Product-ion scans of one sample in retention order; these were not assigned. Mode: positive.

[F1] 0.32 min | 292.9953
136.967 8
154.978 72
172.988 49
214.981 100
232.992 80

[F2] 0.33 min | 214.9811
136.967 7
139.954 4
154.978 100
172.988 83
214.981 16

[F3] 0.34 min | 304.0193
138.012 5
165.007 18
166.008 46
184.013 12
225.010 5
226.006 100
228.993 5
244.016 95

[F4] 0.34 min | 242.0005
84.960 4
104.107 9
105.110 6
166.973 7
181.997 100
200.007 39
242.000 16

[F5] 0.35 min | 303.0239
137.012 12
146.996 10
155.022 5
165.007 100
183.017 16
225.010 59

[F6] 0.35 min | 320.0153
163.987 4
181.997 100
200.007 41
242.000 87
260.013 8

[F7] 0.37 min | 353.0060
196.977 5
214.989 100
233.000 56
274.992 83
293.004 4

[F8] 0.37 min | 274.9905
101.003 59
138.055 11
154.978 16
159.028 29
172.988 13
179.033 24
196.923 15
197.000 13
197.043 8
214.934 11
214.990 100
215.010 12
233.000 47
274.992 18

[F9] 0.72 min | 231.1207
85.980 14
86.097 100
231.120 96

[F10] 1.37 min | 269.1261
182.058 56
210.052 100
269.125 38

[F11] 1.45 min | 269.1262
182.058 66
210.052 100
269.125 39

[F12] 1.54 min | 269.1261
182.058 64
210.052 100
269.126 36

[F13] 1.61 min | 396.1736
103.032 8
115.086 2
118.043 61
130.032 3
147.059 30
152.031 4
224.090 3
227.139 3
249.084 10
259.111 6
266.110 25
368.666 3
378.163 3
396.173 100

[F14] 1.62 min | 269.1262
182.057 69
210.052 100
269.126 36

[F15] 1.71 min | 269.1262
182.057 61
210.052 100
269.125 35

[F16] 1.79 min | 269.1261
132.102 7
182.057 65
210.052 100
211.094 6
269.125 42

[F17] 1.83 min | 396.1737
103.032 7
115.087 5
118.043 60
130.032 3
140.143 3
147.059 35
152.031 4
224.089 3
249.084 9
259.111 7
266.110 22
277.122 3
378.162 6
396.173 100

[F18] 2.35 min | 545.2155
212.973 9
216.968 21
228.171 12
240.968 5
258.979 39
316.055 6
317.058 5
318.052 100

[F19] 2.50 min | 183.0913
90.948 2
95.085 1
113.964 26
123.080 2
131.974 11
141.958 5
159.969 6
183.092 100

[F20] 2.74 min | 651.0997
143.073 6
223.970 28
225.968 27
265.981 100
267.979 97
325.055 88
327.052 88

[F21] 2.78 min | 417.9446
114.103 1
132.057 1
228.020 1
240.039 1
254.018 5
255.025 1
256.015 5
270.049 23
272.047 24
330.876 22
348.887 2
358.872 2
371.940 2
417.945 100

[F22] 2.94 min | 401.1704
293.137 17
365.193 100
401.169 51

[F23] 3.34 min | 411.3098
84.081 7
149.095 6
165.088 44
195.099 100
241.141 6
247.166 11
271.151 19
277.176 11
289.162 17
309.203 16
352.035 11
379.281 6
379.809 7
411.314 42

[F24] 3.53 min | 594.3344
89.060 4
110.071 7
112.087 4
184.073 7
350.258 5
474.384 100
496.365 51
514.377 5
594.332 19

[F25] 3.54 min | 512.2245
86.071 29
87.079 25
118.043 8
151.023 100
152.031 68
512.224 97

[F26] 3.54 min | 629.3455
136.061 4
250.093 10
272.237 29
332.258 100

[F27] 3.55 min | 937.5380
146.090 3
249.119 4
306.179 13
417.247 21
502.302 6
571.086 4
615.382 4
631.411 3
641.398 3
643.375 4
661.390 8
820.456 7
919.526 5
937.535 100

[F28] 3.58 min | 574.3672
89.060 5
104.107 11
110.071 8
112.087 5
184.073 18
352.276 5
476.399 100
494.410 7
574.369 33

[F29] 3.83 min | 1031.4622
306.178 22
307.162 4
417.247 32
435.259 3
502.296 12
529.312 4
547.324 5
548.303 6
615.385 9
643.382 5
661.388 11
900.370 7
1013.452 9
1031.461 100

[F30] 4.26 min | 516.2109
86.096 12
125.000 6
184.073 100
229.001 13
253.001 60
277.038 13
295.012 16

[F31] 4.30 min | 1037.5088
86.096 18
112.076 10
129.102 6
154.051 5
181.133 33
184.133 11
209.128 18
240.135 8
242.017 10
243.023 6
244.015 100
480.132 36
818.326 9
909.239 6

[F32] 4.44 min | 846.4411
107.085 5
119.085 100
135.080 29
281.138 6
415.211 21

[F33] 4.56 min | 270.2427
81.070 64
83.086 55
85.065 78
95.086 100
97.101 64
109.101 49
111.117 46
121.101 36
123.117 44
135.117 39
147.117 30
217.195 69
225.221 35
235.205 50

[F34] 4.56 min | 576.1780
270.957 100
288.968 52
294.994 38
312.968 53
330.979 7
337.041 5
354.977 9
355.015 20
355.053 5
379.051 12
397.024 13
397.063 12
439.111 12
481.119 10

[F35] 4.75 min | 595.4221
93.070 6
121.101 5
128.107 46
142.122 14
149.096 5
156.139 5
300.264 100

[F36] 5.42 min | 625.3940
86.096 100
131.049 34
156.102 6
216.138 29
238.144 6
244.133 50
269.186 25
357.217 5
470.301 34

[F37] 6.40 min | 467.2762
162.900 3
225.062 5
227.039 9
301.059 13
302.059 4
303.057 7
341.210 23
359.070 4
442.810 3
447.865 3
467.276 100

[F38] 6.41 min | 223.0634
90.977 9
140.962 7
164.082 27
207.032 12
223.064 100

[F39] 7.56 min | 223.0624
91.057 7
164.082 20
207.032 12
223.064 100

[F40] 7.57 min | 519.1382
91.057 16
149.045 13
167.055 34
225.043 4
239.094 6
281.050 10
283.030 12
299.062 100
344.977 21
359.027 8
415.037 8

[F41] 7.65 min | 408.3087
81.019 100
94.026 46
108.042 13
122.057 8
136.074 14
150.089 17
164.105 18
178.120 20
192.136 12
206.152 19
221.175 29
236.161 11
250.178 95
266.172 15

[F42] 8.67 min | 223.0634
95.024 16
164.082 87
199.244 17
223.064 100

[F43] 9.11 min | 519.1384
91.057 20
149.045 17
167.055 39
221.084 4
225.043 6
239.095 8
281.051 11
283.030 13
299.061 100
344.976 24
359.028 9
415.038 9

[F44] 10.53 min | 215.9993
87.977 100
173.988 64

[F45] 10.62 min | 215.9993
87.977 100
173.989 58

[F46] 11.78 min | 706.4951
327.078 10
383.141 29
439.203 53
495.266 100
551.328 49
607.391 53
663.453 37

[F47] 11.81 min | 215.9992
87.977 100
173.989 59

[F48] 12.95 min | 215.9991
87.977 100
173.989 72

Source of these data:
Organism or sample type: Tunicata
Instrument: Q Exactive
Preparation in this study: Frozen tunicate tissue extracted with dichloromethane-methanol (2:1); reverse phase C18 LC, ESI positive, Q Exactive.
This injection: material: tunicate tissue; method: C18 reverse phase, ESI positive, Q Exactive; extract: dichloromethane-methanol (2:1)
Study: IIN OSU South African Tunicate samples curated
